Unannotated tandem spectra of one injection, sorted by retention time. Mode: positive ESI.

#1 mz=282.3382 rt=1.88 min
m/z (Th)	135.1079	137.0848	149.1645	163.1039	177.1017	226.0760	245.2440	247.2067	263.1415	265.1823
Relative intensity	25	22	27	21	27	51	17	100	21	83

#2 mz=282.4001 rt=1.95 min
m/z (Th)	121.1422	135.1669	137.1352	149.0617	163.1688	177.1029	226.0795	247.2091	263.1390	265.2265
Relative intensity	13	21	16	18	22	22	56	100	32	95

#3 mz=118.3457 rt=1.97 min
m/z (Th)	107.9268
Relative intensity	100

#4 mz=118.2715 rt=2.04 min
m/z (Th)	105.7375
Relative intensity	100

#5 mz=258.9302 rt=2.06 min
m/z (Th)	129.1397	143.9993	173.9973	187.0228	215.1779	230.2310	240.1635	241.0011	241.2482	242.0420
Relative intensity	17	20	100	15	15	17	38	21	16	15

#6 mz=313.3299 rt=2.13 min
m/z (Th)	123.1375	125.1336	235.1766	237.0201	239.1950	240.1330	291.0288	293.1240	295.0998	297.1100
Relative intensity	23	25	22	25	40	24	24	26	100	61

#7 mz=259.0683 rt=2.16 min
m/z (Th)	104.0729	129.0529	174.0085	200.0627	205.1183	230.1149	235.7965	239.0845	240.7413	241.0925
Relative intensity	30	19	100	28	44	27	70	61	24	37

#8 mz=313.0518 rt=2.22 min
m/z (Th)	123.0672	149.0935	201.0257	237.0735	239.0732	251.2458	277.1968	294.1279	296.9882	297.1968
Relative intensity	54	43	36	54	36	34	29	29	100	71

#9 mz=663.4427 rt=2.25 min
m/z (Th)	495.2578	496.2382	551.2709	552.2633	607.2949	608.3676	615.8744	617.6459	643.9420	644.8476
Relative intensity	36	26	81	26	100	36	6	6	9	6

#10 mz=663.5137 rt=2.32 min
m/z (Th)	495.2887	496.1970	551.2965	552.3101	553.3833	607.3173	608.2797	615.8712	643.5321	644.6524
Relative intensity	31	13	73	36	8	100	26	6	6	7

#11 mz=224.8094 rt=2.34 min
m/z (Th)	121.0708	149.1333	180.0529	181.0571	194.0525	195.0534	200.8563	205.1295	208.2092	209.8039
Relative intensity	71	100	79	72	46	54	79	61	39	92

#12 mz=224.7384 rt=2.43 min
m/z (Th)	151.1156	159.1156	175.1781	179.0652	181.1215	181.9817	187.9906	188.9906	201.0119	205.0316
Relative intensity	100	59	23	52	67	28	50	23	34	95

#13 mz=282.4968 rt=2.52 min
m/z (Th)	111.0718	135.1314	149.1033	163.1742	177.1273	226.0262	247.2184	248.1678	265.2391	266.1895
Relative intensity	14	14	17	15	17	17	100	24	74	14

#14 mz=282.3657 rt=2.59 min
m/z (Th)	135.1533	149.1758	163.1149	177.1460	226.0850	237.0694	247.2060	263.1884	265.2159	266.2893
Relative intensity	12	18	16	16	30	15	95	14	100	12

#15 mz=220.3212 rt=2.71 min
m/z (Th)	161.1403	178.9452	185.0480	191.0636	200.9931	202.0840
Relative intensity	27	5	7	5	22	100

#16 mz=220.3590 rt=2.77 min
m/z (Th)	118.0504	150.0720	159.1287	161.1052	178.0978	194.8658	200.0407	200.9524	201.8054	202.1146
Relative intensity	5	9	5	75	13	5	8	20	8	100

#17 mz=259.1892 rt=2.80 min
m/z (Th)	144.8706	146.9301	161.0844	173.9572	187.0667	201.9910	239.0978	241.1180	242.0285	254.9913
Relative intensity	13	14	13	100	42	13	36	21	14	12

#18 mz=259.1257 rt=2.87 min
m/z (Th)	153.1139	171.1361	173.9471	201.1471	212.8670	230.2404	235.7624	241.0930	241.8410	242.0505
Relative intensity	33	20	100	23	16	22	22	33	22	25

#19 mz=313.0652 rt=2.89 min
m/z (Th)	213.0488	239.0126	267.1623	268.0532	278.0224	288.1643	293.0669	294.1311	295.1996	297.9831
Relative intensity	51	39	66	61	70	44	100	58	68	41

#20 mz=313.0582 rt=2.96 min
m/z (Th)	205.0463	219.1259	237.2001	253.0891	269.8235	283.0748	283.9505	293.8663	294.9850	295.2403
Relative intensity	93	75	87	95	100	100	70	92	90	86

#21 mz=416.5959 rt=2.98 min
m/z (Th)	241.8374	245.0461	269.8766	270.1108	304.2835	360.0180	361.0179	397.1444	398.2336	399.2472
Relative intensity	29	54	30	42	89	100	32	67	29	57

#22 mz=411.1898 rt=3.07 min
m/z (Th)	162.0477	190.0628	273.1476	283.1507	284.1578	288.9628	339.7851	382.0208	383.1977	391.9637
Relative intensity	24	79	22	100	48	31	20	31	39	28

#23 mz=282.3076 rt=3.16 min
m/z (Th)	121.0981	139.1643	149.0824	177.1314	226.0182	245.0469	247.1954	248.1893	263.1679	265.2026
Relative intensity	14	16	12	15	24	15	100	18	28	87

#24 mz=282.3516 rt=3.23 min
m/z (Th)	109.0984	111.1288	163.0452	165.1442	177.1899	226.0485	247.1986	248.1814	263.1658	265.1988
Relative intensity	12	10	12	9	16	35	100	14	30	58

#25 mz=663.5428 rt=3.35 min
m/z (Th)	488.3035	495.2533	496.2388	513.9594	551.3208	552.2009	553.2275	607.3077	608.1647	608.4229
Relative intensity	7	25	17	10	97	24	9	100	11	24

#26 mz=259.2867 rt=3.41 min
m/z (Th)	136.1157	149.1470	174.0000	183.1154	186.9919	199.0731	235.7324	239.0925	240.1064	241.0754
Relative intensity	13	10	100	7	11	15	10	8	34	18

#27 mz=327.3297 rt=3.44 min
m/z (Th)	133.0796	269.1887	282.8860	283.1993	290.9584	308.1058	309.1423	309.8816	311.1637	316.1050
Relative intensity	47	26	36	39	50	28	32	41	100	30

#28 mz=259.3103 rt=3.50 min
m/z (Th)	129.1399	174.0180	185.1155	187.0332	187.2331	201.2082	228.8348	239.1951	239.9986	241.0957
Relative intensity	15	100	14	21	14	30	22	41	14	57

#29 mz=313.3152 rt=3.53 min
m/z (Th)	123.0975	176.9908	201.1470	209.2415	277.1351	294.1167	295.0425	295.9774	296.9655	297.1875
Relative intensity	37	31	39	39	61	92	97	28	53	100

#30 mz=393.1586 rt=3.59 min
m/z (Th)	216.0860	268.1785	300.0826	301.0701	333.0955	342.0251	343.0706	361.0725	375.0962	376.1222
Relative intensity	33	4	100	17	9	5	8	25	37	9

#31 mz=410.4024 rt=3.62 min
m/z (Th)	162.0785	190.0393	248.1423	283.0990	284.1649	373.1026	392.0517	393.0698	393.3172	394.1329
Relative intensity	31	29	13	100	15	13	32	30	20	13

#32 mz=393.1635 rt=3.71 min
m/z (Th)	149.0654	268.1429	279.1284	300.0515	301.1238	350.1714	361.0985	374.1682	375.0629	377.2599
Relative intensity	37	51	30	100	22	27	30	26	22	27

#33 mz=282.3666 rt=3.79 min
m/z (Th)	135.1363	226.0158	237.0256	247.2386	248.1883	259.7788	263.1867	264.2104	265.2404	266.2537
Relative intensity	14	42	13	100	20	14	32	15	100	13

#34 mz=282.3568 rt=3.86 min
m/z (Th)	109.1169	111.1410	149.1039	163.1280	226.0522	245.1678	247.2350	248.2215	263.0799	265.1847
Relative intensity	9	9	19	14	33	9	100	16	13	74

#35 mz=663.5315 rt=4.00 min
m/z (Th)	495.2556	496.2395	551.2671	551.4038	552.2621	607.2949	608.3165	616.7329	617.8644	645.4888
Relative intensity	16	18	74	16	37	100	25	10	9	10

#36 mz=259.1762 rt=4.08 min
m/z (Th)	125.0796	174.0077	193.1418	198.0958	228.0559	235.7995	239.1571	239.9949	241.0981	241.9447
Relative intensity	11	100	12	15	13	14	17	37	24	22

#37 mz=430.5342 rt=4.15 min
m/z (Th)	267.0590	310.1503	382.9457	386.0938	401.1584	411.0572	412.2518	413.2847	414.2626	415.2400
Relative intensity	8	13	9	9	14	100	50	29	16	43

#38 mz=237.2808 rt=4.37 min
m/z (Th)	108.0024	118.0771	150.0018	159.0714	177.0260	195.0320
Relative intensity	7	100	8	27	6	16

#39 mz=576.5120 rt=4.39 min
m/z (Th)	251.1383	326.1865	396.3210	414.3250	415.2958	461.2742
Relative intensity	6	6	10	100	27	7

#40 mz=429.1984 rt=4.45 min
m/z (Th)	206.1348	207.2116	357.2318	396.2584	409.2356	410.2545	411.2544	412.3174	413.2710	414.2852
Relative intensity	22	23	28	14	16	100	38	53	95	46

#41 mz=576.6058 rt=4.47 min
m/z (Th)	183.2038	211.1164	223.0791	251.1310	326.1631	414.3256	415.3109	439.2259	461.2411	462.2391
Relative intensity	15	40	12	55	78	83	15	9	100	19

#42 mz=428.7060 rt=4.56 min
m/z (Th)	310.0720	357.2455	367.1947	400.2882	409.2445	410.2596	411.2072	412.0712	412.3004	413.2985
Relative intensity	18	27	27	41	69	100	37	19	32	39

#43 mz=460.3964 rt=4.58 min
m/z (Th)	177.0743	251.1205	415.2074	423.1672	425.1243	433.2829	441.2667	442.2849	443.2076	444.1801
Relative intensity	12	26	73	15	17	17	28	12	100	29

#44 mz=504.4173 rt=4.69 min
m/z (Th)	205.0834	249.0697	459.2318	460.1806	468.9065	469.1636	485.2250	486.0864	487.1920	488.2166
Relative intensity	14	7	62	13	9	15	11	10	100	14

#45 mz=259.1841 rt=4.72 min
m/z (Th)	127.8977	128.9667	173.9898	201.2312	217.9166	231.1960	235.8547	239.1147	240.0499	241.0906
Relative intensity	8	7	100	10	11	13	9	23	12	20

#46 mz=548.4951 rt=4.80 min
m/z (Th)	177.0495	205.0844	223.2157	249.0832	459.2029	503.2346	504.2760	513.1323	531.2211	532.1494
Relative intensity	5	15	5	12	7	75	21	11	100	26

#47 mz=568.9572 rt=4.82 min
m/z (Th)	213.0773	230.0755	329.1290	526.8518	535.0757	549.2874	549.5306	549.9366	550.4171	559.0970
Relative intensity	15	100	23	6	8	17	7	9	6	6

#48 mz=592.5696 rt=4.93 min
m/z (Th)	177.1057	205.0581	249.1249	459.1775	531.2052	547.3040	548.2675	557.0936	575.2217	576.2156
Relative intensity	6	21	14	7	7	97	18	11	100	23

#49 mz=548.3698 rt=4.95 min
m/z (Th)	486.8881	503.2528	504.2723	511.2566	513.6254	529.2092	530.1713	531.2345	532.2786	534.4603
Relative intensity	13	68	28	15	13	74	29	100	38	14

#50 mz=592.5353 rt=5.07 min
m/z (Th)	461.9294	492.1972	493.1991	504.1623	545.8075	547.1785	558.0746	572.8937	575.2104	576.0002
Relative intensity	13	40	14	12	13	32	12	15	100	14

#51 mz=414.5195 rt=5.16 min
m/z (Th)	157.0601	301.1284	343.2027	344.1063	344.3622	395.2151	396.2495	397.2331	398.2548	399.2541
Relative intensity	19	20	100	20	23	22	71	46	58	32

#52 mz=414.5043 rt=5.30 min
m/z (Th)	343.2619	360.1362	377.1793	387.1052	395.1827	396.1139	396.3254	397.0766	397.2655	398.1688
Relative intensity	36	27	34	88	100	44	28	56	41	24

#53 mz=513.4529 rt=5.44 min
m/z (Th)	245.0770	246.0750	355.1277	373.1509	374.0934	414.1759	415.1258	494.2676	495.2409	497.2390
Relative intensity	100	23	8	39	8	45	11	10	11	19

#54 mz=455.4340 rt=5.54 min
m/z (Th)	171.0836	283.0926	307.0853	343.1082	344.1327	395.1306	396.1109	437.2325	439.2542
Relative intensity	9	35	30	100	14	40	5	7	7

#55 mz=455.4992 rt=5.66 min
m/z (Th)	283.1519	309.1837	343.1120	395.1217	419.2458	421.2645	436.2195	437.2120	438.2683	439.2731
Relative intensity	25	17	61	16	45	14	32	100	27	31

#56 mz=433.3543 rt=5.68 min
m/z (Th)	285.0888	362.2267	413.2488	414.2396	415.1938	416.2518	428.2551	431.3091
Relative intensity	36	6	8	7	14	4	10	100

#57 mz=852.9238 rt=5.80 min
m/z (Th)	398.3306	399.3387	560.3638	706.4654	707.4060	708.4118
Relative intensity	27	5	4	100	45	13

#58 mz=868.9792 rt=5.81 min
m/z (Th)	380.3615	398.3111	399.3091	560.3807	706.4461	707.4431	708.3652	722.3976	723.3771	724.4276
Relative intensity	7	51	12	5	100	38	12	89	46	6

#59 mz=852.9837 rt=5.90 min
m/z (Th)	398.3363	399.3254	706.4059	707.3779	708.3677
Relative intensity	28	8	100	45	13

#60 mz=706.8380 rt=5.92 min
m/z (Th)	380.2844	398.3010	399.3080	560.3328	561.3479	562.3430
Relative intensity	5	43	8	100	36	6

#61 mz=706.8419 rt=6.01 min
m/z (Th)	380.3132	398.3387	399.3209	560.3870	561.3641	562.3150
Relative intensity	9	48	19	100	45	9

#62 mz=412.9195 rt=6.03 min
m/z (Th)	133.1135	173.0753	285.1268	331.1819	364.1730	393.1571	394.0616	394.3228	395.2472	397.2603
Relative intensity	22	28	37	43	21	21	22	31	32	100

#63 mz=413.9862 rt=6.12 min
m/z (Th)	141.0236	195.0407	251.1516	285.1779	382.2853	383.2877	394.3379	396.2863	397.4040	412.3138
Relative intensity	13	15	20	19	74	24	33	100	49	47

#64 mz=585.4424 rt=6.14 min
m/z (Th)	325.1342	343.0860	395.1758	413.1660	437.1267	455.1316	473.1808	474.2391	525.1750	526.1834
Relative intensity	12	12	12	12	14	11	100	11	37	9

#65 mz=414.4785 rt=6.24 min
m/z (Th)	251.2022	269.1815	339.1448	377.2644	381.0245	382.2500	395.2410	396.2844	397.2681	412.3145
Relative intensity	37	33	18	18	23	40	100	94	85	96

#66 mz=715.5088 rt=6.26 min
m/z (Th)	325.1010	395.1651	431.1832	437.1667	455.1502	543.1766	567.1892	603.1898	604.1772	655.2045
Relative intensity	10	11	11	13	20	22	23	100	27	17

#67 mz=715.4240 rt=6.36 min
m/z (Th)	343.1439	395.1693	413.1728	455.1605	473.1828	543.2359	567.1868	603.2108	604.1647	655.1849
Relative intensity	10	10	10	12	20	19	11	100	30	20

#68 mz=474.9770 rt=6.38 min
m/z (Th)	347.1833	348.1790	365.1820	419.2681	437.2268	439.2482	455.2413	456.2990	457.2536	458.2406
Relative intensity	100	23	12	13	23	33	61	15	75	26

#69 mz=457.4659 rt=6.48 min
m/z (Th)	327.1584	351.1419	369.1708	381.2502	387.1897	403.2759	421.2562	422.2850	439.2328	440.2162
Relative intensity	23	9	11	44	13	15	34	15	100	22

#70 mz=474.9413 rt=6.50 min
m/z (Th)	369.1581	421.2628	437.2186	438.2914	439.2728	440.2962	455.2643	456.2420	457.2672	458.2431
Relative intensity	5	21	18	5	40	16	49	10	100	19

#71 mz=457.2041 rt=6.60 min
m/z (Th)	281.1589	283.1417	299.1550	419.2406	421.2460	422.2339	437.2375	438.2044	439.2625	440.2315
Relative intensity	18	15	27	22	46	12	69	20	100	28

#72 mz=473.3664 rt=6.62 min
m/z (Th)	281.1385	385.1303	419.2213	435.2748	437.2105	453.2530	454.2766	455.2387	456.2210	457.2434
Relative intensity	21	19	19	24	55	40	19	100	31	23

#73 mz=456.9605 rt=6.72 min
m/z (Th)	265.1611	281.1502	291.1571	401.2232	419.2165	420.2136	421.2740	437.2183	438.2391	439.2597
Relative intensity	22	17	22	15	77	25	29	100	38	65

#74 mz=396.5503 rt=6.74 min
m/z (Th)	128.0526	143.1126	150.1650	152.0824	157.0942	164.1393	166.1604	171.1324	178.1733	325.2429
Relative intensity	27	21	26	53	55	55	100	30	21	22

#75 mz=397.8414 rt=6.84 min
m/z (Th)	145.1321	157.0660	171.0274	197.0789	282.2751	327.2590	378.0608	379.2538	381.2369	382.3284
Relative intensity	53	92	44	69	63	70	45	100	77	75

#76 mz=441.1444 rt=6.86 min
m/z (Th)	267.1979	283.1159	285.1703	371.1769	403.2211	405.2561	421.2442	422.2326	423.2606	424.2258
Relative intensity	18	20	15	10	22	24	100	29	87	23

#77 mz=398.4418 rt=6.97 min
m/z (Th)	327.1622	339.1037	341.1453	379.2008	380.4461	381.0927	382.2921	383.0813	383.2676	396.3034
Relative intensity	47	48	33	100	32	61	54	34	40	89

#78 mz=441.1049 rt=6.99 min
m/z (Th)	267.1811	283.1576	353.1542	393.2401	403.2773	405.2443	421.2298	422.2314	423.2313	424.2644
Relative intensity	10	20	14	15	19	32	100	32	98	16

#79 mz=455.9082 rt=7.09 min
m/z (Th)	281.1492	283.1622	385.1685	403.2868	419.1690	421.2292	436.2428	437.2390	438.2330	439.2575
Relative intensity	21	14	19	21	31	51	23	92	32	100

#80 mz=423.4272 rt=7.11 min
m/z (Th)	265.1386	267.1949	268.1876	353.1838	377.2404	387.2068	395.2509	404.2075	405.2509	406.2130
Relative intensity	10	15	10	9	13	28	31	14	100	24

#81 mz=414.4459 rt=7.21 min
m/z (Th)	150.1467	151.1786	178.1520	204.1834	205.1782	382.2820	383.3154	396.2775	397.2602	398.2664
Relative intensity	100	9	7	82	12	53	19	90	37	8

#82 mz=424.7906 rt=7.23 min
m/z (Th)	265.0949	267.1685	319.2053	337.1616	355.1718	387.2120	389.2618	405.2714	406.2341	407.2811
Relative intensity	12	16	12	21	12	14	40	78	16	100

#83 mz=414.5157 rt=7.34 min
m/z (Th)	150.1218	191.1682	204.2203	327.2144	377.2147	382.2687	395.2635	396.3329	397.2140	398.2823
Relative intensity	62	16	42	23	13	83	100	87	37	15

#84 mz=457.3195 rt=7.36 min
m/z (Th)	265.1620	419.2356	420.1958	421.2151	422.2483	423.2650	437.2561	438.2767	439.2644	440.2253
Relative intensity	11	13	9	35	11	13	56	27	100	27

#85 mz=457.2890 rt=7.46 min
m/z (Th)	267.2330	403.2317	419.2714	420.2120	421.2494	422.2235	437.2421	438.2443	439.2527	440.2520
Relative intensity	11	16	11	8	31	18	31	21	100	29

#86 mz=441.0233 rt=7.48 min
m/z (Th)	281.0863	283.1100	313.1786	393.2275	403.2755	405.2633	421.2397	422.2404	423.2714	424.2402
Relative intensity	15	16	13	13	18	45	94	34	100	16

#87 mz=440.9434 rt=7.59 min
m/z (Th)	265.1402	283.1489	285.1564	387.2617	403.2686	405.2603	421.2640	422.2628	423.2589	424.2707
Relative intensity	11	19	22	15	15	35	69	18	100	19

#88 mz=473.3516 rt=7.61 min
m/z (Th)	329.1644	347.2006	348.1782	419.2202	437.2468	438.2466	454.2151	455.2393	456.2388	457.2223
Relative intensity	15	100	14	17	46	14	20	81	13	13

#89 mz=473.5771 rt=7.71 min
m/z (Th)	283.1656	369.1779	419.2437	421.2695	437.2452	439.2442	454.2781	455.2200	456.2566	457.2322
Relative intensity	20	16	27	25	25	100	21	81	16	46

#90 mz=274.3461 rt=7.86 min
m/z (Th)	144.0754	147.0529	212.2495	220.1639	239.1780	254.2677	254.9779	256.2393	257.1133	271.2242
Relative intensity	17	6	6	6	6	13	9	100	8	6

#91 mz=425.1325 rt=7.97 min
m/z (Th)	251.1798	269.2024	283.1167	307.1792	379.2542	389.2631	405.2214	406.2220	407.2773	408.2136
Relative intensity	19	23	26	18	23	62	42	17	100	20

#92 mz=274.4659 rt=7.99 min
m/z (Th)	102.0778	106.1251	144.0367	159.1750	185.1604	213.1403	254.2128	255.1906	256.2658	257.2851
Relative intensity	9	14	20	12	10	11	100	63	87	10

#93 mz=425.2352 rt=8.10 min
m/z (Th)	251.1210	269.1508	271.1886	295.1470	351.2477	389.2489	405.2525	406.2422	407.2349	408.2776
Relative intensity	18	21	14	16	13	48	39	16	100	23

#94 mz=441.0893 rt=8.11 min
m/z (Th)	267.1435	281.1405	285.1422	387.1931	395.2914	405.2635	421.2538	422.2483	423.3010	424.2168
Relative intensity	22	17	24	13	13	36	93	32	100	26

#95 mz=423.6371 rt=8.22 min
m/z (Th)	251.1140	389.2456	405.2554	407.2632	408.3041
Relative intensity	4	22	11	100	8

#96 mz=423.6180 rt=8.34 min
m/z (Th)	267.1677	269.1750	321.2089	349.1990	377.2602	387.2577	389.2623	405.2459	406.2991	407.2729
Relative intensity	22	34	32	20	32	18	28	100	31	56

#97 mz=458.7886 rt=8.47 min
m/z (Th)	395.2172	405.2443	411.2303	421.2005	423.2452	424.2807	439.2283	440.2852	441.2647	442.2869
Relative intensity	15	16	18	23	74	19	75	37	100	19

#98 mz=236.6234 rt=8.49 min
m/z (Th)	118.0522	157.1527	159.1207	175.1011	176.1453	189.0588	191.1382	194.9195	203.0940	217.0710
Relative intensity	100	17	55	36	32	39	43	18	35	23

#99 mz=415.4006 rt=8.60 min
m/z (Th)	119.1327	120.0939	127.0823	133.0488	246.9803	277.0595	278.0802	279.0882	295.0484	397.1928
Relative intensity	100	12	9	19	5	11	5	8	31	10

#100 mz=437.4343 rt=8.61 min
m/z (Th)	229.0149	269.1066	277.1798	303.1085	304.1237	334.0843	377.1668	401.1617	420.1646	421.2677
Relative intensity	15	7	7	100	11	8	8	9	7	7

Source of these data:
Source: Fungi
MS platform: amaZon X
Preparation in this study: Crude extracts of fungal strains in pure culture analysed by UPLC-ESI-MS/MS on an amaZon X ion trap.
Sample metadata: material: crude extract of pure fungal culture; setting: root endosphere isolate; method: UPLC-ESI-MS/MS, amaZon X
Dataset: Metabolomics-based chemotaxonomy of root endophytic fungi - UPLC-ESI-MS/MS dataset
Tags: Endophytes, Fungi
Repository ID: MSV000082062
